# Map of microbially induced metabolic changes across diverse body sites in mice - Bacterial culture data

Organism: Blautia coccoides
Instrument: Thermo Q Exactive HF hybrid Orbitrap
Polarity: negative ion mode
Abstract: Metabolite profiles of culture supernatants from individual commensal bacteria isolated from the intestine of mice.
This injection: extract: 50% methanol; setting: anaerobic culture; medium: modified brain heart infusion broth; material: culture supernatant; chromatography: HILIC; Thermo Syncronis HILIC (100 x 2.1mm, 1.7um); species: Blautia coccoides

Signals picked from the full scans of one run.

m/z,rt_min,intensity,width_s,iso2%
218.816,0.73,1.6e4,4,-
220.813,0.73,1.5e4,4,-
355.714,0.73,1.4e4,3,-
254.793,0.73,1.4e4,4,-
291.784,0.73,1.3e4,3,-
218.824,0.73,1.3e4,4,-
290.852,0.73,1.3e4,4,-
263.821,0.73,1.2e4,5,-
100.940,0.73,1.1e4,5,-
415.694,0.73,1.1e4,5,-
94.004,0.74,8.1e4,4,-
232.931,0.74,4.5e4,9,-
269.044,0.74,4.1e4,12,-
100.945,0.74,3.6e4,3,-
205.914,0.74,3.0e4,3,-
100.952,0.74,2.7e4,5,-
176.874,0.74,2.4e4,5,-
229.936,0.74,2.3e4,7,-
400.700,0.74,2.2e4,5,-
230.868,0.74,2.0e4,9,-
169.904,0.74,1.6e4,3,-
328.777,0.74,1.4e4,5,-
390.868,0.74,1.2e4,6,-
331.855,0.74,1.1e4,5,-
114.934,0.75,9.9e4,7,-
399.699,0.75,5.3e4,5,-
118.926,0.75,5.3e4,7,-
416.702,0.75,3.5e4,5,-
180.890,0.75,1.9e4,3,-
140.931,0.75,1.8e4,4,-
141.923,0.75,1.6e4,5,-
499.624,0.75,1.0e4,4,-
186.924,0.76,2.2e4,4,-
93.009,0.76,1.8e4,4,-
249.806,0.76,1.4e4,3,-
98.955,0.76,1.1e4,4,-
176.046,0.76,1.1e4,7,-
397.705,0.76,1.0e4,6,-
316.777,0.78,6.8e4,5,5
226.829,0.78,5.2e4,5,-
217.853,0.78,3.5e4,6,-
256.845,0.78,1.3e4,5,-
284.840,0.78,1.2e4,6,-
253.911,0.78,1.1e4,4,-
183.897,0.79,9.3e4,4,-
275.832,0.79,7.6e4,5,-
185.895,0.79,3.7e4,4,-
137.904,0.79,3.6e4,4,-
277.830,0.79,3.5e4,4,-
206.903,0.79,2.7e4,3,-
185.894,0.79,2.4e4,4,-
299.775,0.79,2.1e4,7,-
214.858,0.79,1.9e4,6,-
139.903,0.79,1.5e4,4,-
234.927,0.79,1.4e4,3,-
160.911,0.79,1.1e4,4,-
187.892,0.79,1.0e4,4,-
318.736,0.80,6.0e4,8,-
226.801,0.80,3.4e4,5,-
129.936,0.80,2.9e4,4,-
294.829,0.80,2.0e4,6,-
231.032,0.80,1.7e4,3,-
57.975,0.80,1.7e4,6,-
253.016,0.80,1.3e4,3,-
277.019,0.80,1.3e4,3,-
235.895,0.80,1.2e4,5,-
224.802,0.81,9.6e4,4,-
178.880,0.81,8.0e4,4,38
61.988,0.81,7.7e4,7,-
108.935,0.81,7.4e4,5,-
157.871,0.81,6.6e4,4,-
138.019,0.81,5.5e4,2,-
249.807,0.81,5.3e4,4,-
199.850,0.81,4.9e4,13,-
157.870,0.81,4.2e4,4,-
110.933,0.81,3.8e4,5,-
121.913,0.81,3.3e4,2,-
151.947,0.81,3.3e4,4,-
215.001,0.81,3.2e4,4,-
190.841,0.81,2.5e4,2,-
234.831,0.81,2.3e4,3,-
93.009,0.81,2.2e4,3,-
152.925,0.81,2.1e4,3,-
161.913,0.81,2.0e4,4,-
226.799,0.81,1.9e4,4,-
123.911,0.81,1.9e4,2,-
98.906,0.81,1.8e4,3,-
159.869,0.81,1.6e4,2,-
228.797,0.81,1.5e4,4,-
159.886,0.81,1.3e4,2,-
137.966,0.81,1.1e4,3,-
245.003,0.81,1.0e4,2,-
217.016,0.83,8.0e4,3,-
215.845,0.83,1.6e4,3,-
293.175,0.83,1.5e4,3,-
160.918,0.83,1.1e4,4,-
131.071,0.84,8.2e4,3,-
189.920,0.84,6.7e4,4,-
100.926,0.84,6.4e4,9,-
454.983,0.84,3.6e4,2,-
101.941,0.84,3.2e4,10,-
187.097,0.84,3.1e4,3,-
97.931,0.84,2.9e4,10,-
146.927,0.84,2.1e4,5,-
136.051,0.84,1.6e4,5,-
106.041,0.84,1.6e4,4,-
83.930,0.84,1.6e4,10,-
214.053,0.84,1.5e4,2,-
101.924,0.84,1.5e4,11,-
125.035,0.84,1.3e4,5,-
178.050,0.84,1.3e4,4,-
225.112,0.85,1.0e5,6,-
138.055,0.85,5.8e4,3,-
117.055,0.85,4.8e4,3,-
328.808,0.85,3.3e4,11,-
171.011,0.85,2.7e4,2,-
208.097,0.85,2.5e4,3,-
145.930,0.85,2.1e4,9,-
118.924,0.85,1.9e4,11,-
124.040,0.85,1.9e4,4,-
184.934,0.85,1.4e4,2,-
153.055,0.85,1.3e4,5,-
83.025,0.87,8.7e4,2,-
145.050,0.87,8.6e4,5,-
125.024,0.87,6.5e4,3,-
329.232,0.87,5.2e4,9,-
173.081,0.87,1.7e4,5,-
143.034,0.87,1.6e4,4,-
214.144,0.87,1.0e4,2,-
236.816,0.88,5.2e4,11,-
235.819,0.88,3.6e4,11,-
162.055,0.88,2.9e4,7,-
310.840,0.88,2.0e4,11,-
269.787,0.88,1.1e4,10,-
110.035,0.89,1.9e4,9,-
140.035,0.90,5.6e4,7,-
110.024,0.90,3.6e4,5,-
214.086,0.90,2.4e4,4,-
153.030,0.90,1.5e4,5,-
289.972,0.90,1.2e4,5,-
109.029,0.92,7.2e4,4,-
187.097,0.92,3.3e4,4,-
323.097,0.92,2.4e4,3,-
245.006,0.92,2.1e4,3,-
345.078,0.92,2.0e4,2,-
153.019,0.92,2.0e4,3,-
323.882,0.92,1.8e4,3,-
321.885,0.92,1.8e4,3,-
305.967,0.92,1.8e4,3,-
328.956,0.92,1.7e4,3,-
261.970,0.92,1.2e4,3,-
261.977,0.92,1.2e4,3,-
219.003,0.92,1.2e4,3,-
127.039,0.92,1.1e4,14,-
128.035,0.93,6.8e4,6,-
171.027,0.93,4.1e4,4,-
128.959,0.93,4.0e4,10,-
201.801,0.93,3.5e4,11,-
157.967,0.93,3.0e4,4,-
300.016,0.93,2.3e4,3,-
193.815,0.93,1.7e4,11,-
330.103,0.93,1.7e4,17,-
184.061,0.93,1.6e4,6,-
139.944,0.93,1.5e4,8,-
157.930,0.93,1.5e4,5,-
246.846,0.93,1.1e4,9,-
244.849,0.93,1.1e4,5,-
360.933,0.93,1.1e4,3,-
150.889,0.93,1.0e4,5,-
190.928,0.94,8.6e4,11,3
146.938,0.94,7.6e4,11,-
202.964,0.94,5.8e4,4,-
84.009,0.94,3.2e4,14,-
197.045,0.94,3.0e4,4,-
137.035,0.94,2.8e4,14,-
185.962,0.94,2.3e4,5,-
268.079,0.94,2.1e4,3,-
309.144,0.94,1.9e4,7,-
87.008,0.94,1.4e4,11,-
235.925,0.94,1.3e4,11,-
144.890,0.94,1.2e4,12,-
225.043,0.94,1.2e4,7,-
159.065,0.94,1.0e4,6,-
200.128,0.95,8.6e4,4,-
131.034,0.95,7.8e4,4,-
233.048,0.95,4.7e4,5,-
295.735,0.95,2.3e4,10,-
318.206,0.95,1.2e4,5,-
297.732,0.97,3.8e4,9,44
253.793,0.97,2.4e4,10,-
182.988,0.97,1.9e4,8,-
243.898,0.97,1.6e4,5,-
255.790,0.97,1.3e4,11,-
245.895,0.97,1.0e4,5,-
100.914,0.98,2.9e4,6,-
137.024,0.98,2.7e4,6,-
115.897,0.98,2.4e4,12,-
71.014,0.98,1.6e4,5,-
232.824,0.98,1.5e4,11,-
153.868,0.99,4.9e4,6,-
155.865,0.99,2.7e4,7,-
201.956,0.99,2.5e4,6,-
194.905,0.99,2.3e4,11,-
119.034,0.99,2.3e4,5,-
124.040,0.99,2.0e4,5,-
155.011,0.99,1.5e4,6,-
93.009,1.00,1.4e4,4,-
255.821,1.00,1.3e4,13,-
257.818,1.00,1.3e4,14,-
110.998,1.00,1.2e4,4,-
187.941,1.02,9.1e4,10,-
100.926,1.02,2.4e4,6,-
146.927,1.02,2.1e4,5,-
89.040,1.02,1.6e4,3,-
197.021,1.02,1.4e4,7,-
111.041,1.02,1.3e4,5,-
209.066,1.02,1.2e4,6,-
273.977,1.02,1.1e4,4,-
61.988,1.03,5.3e4,7,-
356.861,1.03,2.8e4,9,-
288.873,1.03,2.0e4,6,-
251.076,1.03,1.9e4,4,-
189.949,1.04,9.7e4,7,-
186.954,1.04,4.3e4,5,-
157.930,1.04,2.4e4,8,-
157.871,1.04,1.5e4,7,-
247.808,1.04,1.1e4,15,-
167.836,1.05,9.0e4,10,-
169.833,1.05,8.1e4,10,-
143.951,1.05,7.1e4,8,3
134.864,1.05,6.5e4,13,-
243.967,1.05,6.2e4,6,-
203.001,1.05,5.6e4,7,-
134.865,1.05,4.8e4,13,-
118.004,1.05,4.5e4,7,-
169.834,1.05,3.5e4,11,-
201.037,1.05,3.3e4,7,-
100.952,1.05,2.8e4,7,-
100.914,1.05,2.7e4,14,-
172.946,1.05,2.4e4,10,-
115.897,1.05,2.3e4,20,-
93.009,1.05,1.7e4,11,-
171.831,1.07,3.6e4,9,-
136.862,1.07,2.7e4,14,-
111.041,1.07,1.4e4,7,-
226.801,1.07,1.2e4,13,-
152.961,1.07,1.0e4,7,-
155.873,1.08,4.7e4,12,-
157.870,1.08,1.4e4,12,-
137.027,1.08,1.1e4,11,-
142.087,1.09,4.1e4,11,-
112.016,1.09,1.7e4,11,-
115.943,1.10,2.1e4,30,-
359.032,1.10,1.7e4,7,-
94.004,1.12,6.2e4,11,-
61.988,1.13,2.7e4,12,-
115.040,1.13,1.5e4,10,-
111.041,1.13,1.5e4,6,-
290.175,1.13,1.2e4,10,-
179.055,1.14,5.3e4,8,-
428.184,1.14,3.0e4,10,-
186.113,1.14,2.5e4,13,-
133.050,1.14,1.1e4,8,-
90.009,1.15,5.6e4,5,-
100.926,1.17,2.4e4,9,-
83.025,1.18,4.0e4,4,-
102.985,1.18,3.6e4,5,-
151.947,1.18,1.7e4,18,-
84.009,1.19,2.6e4,7,-
131.034,1.22,6.0e4,11,-
143.034,1.22,4.5e4,6,-
232.081,1.22,1.4e4,19,-
209.044,1.23,1.1e4,8,-
269.044,1.24,2.3e4,5,-
295.735,1.26,1.1e4,27,-
262.143,1.27,1.9e4,8,-
117.928,1.28,2.2e4,21,-
219.032,1.28,1.8e4,33,-
100.926,1.31,2.1e4,3,-
111.008,1.31,1.6e4,5,-
244.920,1.31,1.3e4,8,-
144.996,1.31,1.2e4,8,-
253.793,1.32,1.7e4,19,-
212.038,1.32,1.5e4,7,-
297.732,1.32,1.2e4,22,-
329.809,1.32,1.1e4,27,-
173.925,1.33,5.0e4,26,-
153.868,1.33,4.6e4,20,-
100.926,1.33,2.3e4,5,-
111.045,1.33,1.2e4,8,-
254.009,1.33,1.1e4,7,-
255.790,1.33,1.0e4,23,-
186.022,1.34,9.1e4,7,4
142.032,1.34,8.6e4,7,4
108.045,1.36,1.9e4,7,-
187.080,1.36,1.0e4,10,-
328.808,1.37,4.6e4,29,-
142.087,1.37,3.8e4,8,-
241.107,1.37,1.8e4,18,-
84.009,1.38,3.1e4,8,-
212.092,1.38,1.2e4,11,-
125.060,1.38,1.2e4,8,-
218.085,1.42,1.8e4,10,-
100.926,1.42,1.4e4,4,-
313.835,1.43,4.2e4,27,-
344.123,1.43,2.8e4,8,-
310.840,1.43,2.0e4,25,-
172.061,1.43,1.8e4,7,-
141.019,1.43,1.7e4,26,-
163.897,1.43,1.3e4,21,-
287.087,1.44,2.1e4,17,-
212.936,1.44,1.5e4,19,-
129.055,1.44,1.0e4,17,-
244.847,1.46,5.0e4,27,-
100.914,1.46,1.9e4,6,-
202.907,1.46,1.7e4,17,-
68.014,1.47,6.3e4,32,-
114.056,1.47,5.8e4,8,-
259.107,1.47,3.1e4,14,-
184.006,1.47,1.1e4,5,-
84.009,1.48,4.6e4,6,-
146.927,1.50,1.9e4,14,-
218.048,1.52,4.3e4,8,-
154.050,1.52,3.5e4,11,-
234.112,1.52,3.3e4,11,-
100.926,1.52,1.8e4,6,-
163.060,1.52,1.2e4,37,-
253.049,1.53,5.0e4,9,-
111.019,1.53,3.0e4,11,-
238.107,1.53,2.2e4,17,-
130.050,1.53,1.4e4,14,-
333.109,1.56,4.5e4,27,-
244.849,1.56,1.1e4,14,-
387.164,1.56,1.1e4,13,-
100.914,1.57,2.9e4,5,-
115.897,1.57,2.5e4,6,-
139.944,1.57,2.4e4,17,-
100.926,1.57,1.9e4,3,-
382.196,1.57,1.6e4,13,-
75.008,1.57,1.5e4,6,-
221.044,1.57,1.3e4,11,-
83.025,1.58,5.3e4,31,-
306.093,1.58,3.6e4,24,-
382.149,1.58,3.5e4,11,-
184.934,1.58,1.6e4,18,-
246.846,1.58,1.2e4,16,-
84.990,1.58,1.2e4,7,-
234.076,1.60,2.7e4,9,-
257.113,1.60,1.5e4,9,-
335.106,1.60,1.3e4,27,-
173.962,1.61,2.8e4,9,-
100.952,1.61,2.3e4,3,-
100.926,1.61,2.1e4,5,-
146.927,1.62,2.4e4,16,-
87.045,1.63,9.1e4,9,-
237.978,1.63,3.5e4,5,-
117.928,1.63,2.4e4,20,-
468.131,1.63,2.3e4,5,-
144.891,1.63,1.4e4,20,-
257.149,1.63,1.3e4,13,-
113.024,1.65,2.0e4,10,-
269.916,1.65,1.8e4,4,-
241.118,1.66,7.8e4,8,-
184.097,1.66,7.2e4,7,-
100.952,1.66,3.2e4,10,-
144.066,1.66,2.8e4,7,-
115.943,1.66,2.7e4,11,-
202.107,1.66,2.4e4,8,-
281.123,1.66,1.7e4,9,-
144.955,1.66,1.4e4,4,-
184.061,1.67,2.3e4,18,-
117.042,1.67,2.2e4,2,-
309.999,1.67,1.1e4,4,-
172.007,1.68,6.1e4,5,-
101.006,1.68,1.3e4,6,-
470.147,1.68,1.2e4,5,-
116.995,1.70,7.4e4,2,-
93.009,1.70,3.2e4,21,-
268.025,1.70,1.8e4,5,-
144.890,1.70,1.4e4,7,-
271.931,1.71,3.5e4,6,-
171.831,1.71,2.9e4,8,-
190.964,1.71,2.5e4,12,-
171.830,1.71,2.0e4,10,-
115.944,1.71,1.4e4,2,-
271.042,1.71,1.4e4,6,-
144.955,1.71,1.1e4,11,-
279.856,1.72,7.8e4,6,-
277.859,1.72,6.9e4,6,-
220.035,1.72,3.2e4,7,-
281.853,1.72,1.9e4,6,-
243.880,1.72,1.3e4,7,-
100.914,1.73,3.7e4,6,-
273.977,1.73,2.8e4,9,-
230.959,1.73,1.7e4,15,-
178.940,1.73,1.2e4,5,-
117.010,1.74,4.6e4,3,-
116.035,1.74,3.0e4,13,-
100.925,1.74,1.4e4,6,-
412.052,1.74,1.0e4,4,-
